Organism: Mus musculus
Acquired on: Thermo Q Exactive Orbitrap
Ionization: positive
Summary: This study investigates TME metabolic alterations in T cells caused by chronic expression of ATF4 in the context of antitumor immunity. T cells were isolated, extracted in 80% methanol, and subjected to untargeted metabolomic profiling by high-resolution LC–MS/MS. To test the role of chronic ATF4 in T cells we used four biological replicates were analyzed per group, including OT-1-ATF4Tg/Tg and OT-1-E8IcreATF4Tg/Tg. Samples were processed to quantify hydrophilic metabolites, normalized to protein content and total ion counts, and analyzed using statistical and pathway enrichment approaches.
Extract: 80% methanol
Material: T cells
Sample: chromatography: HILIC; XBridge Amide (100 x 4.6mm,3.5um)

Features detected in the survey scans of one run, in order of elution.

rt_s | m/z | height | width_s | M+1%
687 | 416.895 | 1.0e5 | 8 | -
687 | 356.855 | 9.5e4 | 15 | -
687 | 216.868 | 8.4e4 | 22 | -
687 | 276.908 | 7.5e4 | 15 | -
687 | 194.899 | 6.9e4 | 8 | -
687 | 322.857 | 6.0e4 | 20 | -
687 | 320.878 | 5.9e4 | 17 | -
687 | 260.857 | 5.1e4 | 20 | -
687 | 405.009 | 4.6e4 | 8 | -
687 | 163.027 | 4.4e4 | 25 | -
689 | 162.899 | 3.1e5 | 10 | -
689 | 318.899 | 1.5e5 | 12 | -
689 | 79.993 | 1.2e5 | 17 | -
689 | 196.878 | 7.2e4 | 8 | -
691 | 398.923 | 6.4e5 | 7 | -
691 | 258.936 | 5.8e5 | 8 | -
691 | 96.922 | 2.6e5 | 13 | -
691 | 302.925 | 2.6e5 | 8 | -
691 | 248.954 | 2.5e5 | 8 | -
691 | 589.043 | 1.8e5 | 8 | -
691 | 400.920 | 1.5e5 | 7 | -
691 | 242.904 | 1.4e5 | 7 | -
691 | 724.052 | 1.2e5 | 7 | -
691 | 290.016 | 8.7e4 | 7 | -
691 | 158.922 | 8.7e4 | 8 | -
692 | 180.987 | 8.2e5 | 15 | -
692 | 161.993 | 7.6e5 | 18 | -
692 | 192.040 | 5.8e5 | 13 | -
692 | 122.946 | 5.6e5 | 12 | -
692 | 324.907 | 5.5e5 | 8 | -
692 | 686.096 | 4.2e5 | 8 | -
692 | 226.930 | 2.7e5 | 10 | -
692 | 480.926 | 2.5e5 | 7 | -
692 | 212.043 | 2.4e5 | 10 | -
692 | 178.024 | 2.4e5 | 18 | -
692 | 708.078 | 2.1e5 | 8 | -
692 | 274.043 | 1.9e5 | 31 | -
692 | 266.923 | 1.7e5 | 13 | -
692 | 202.959 | 1.7e5 | 7 | -
692 | 330.956 | 1.4e5 | 7 | -
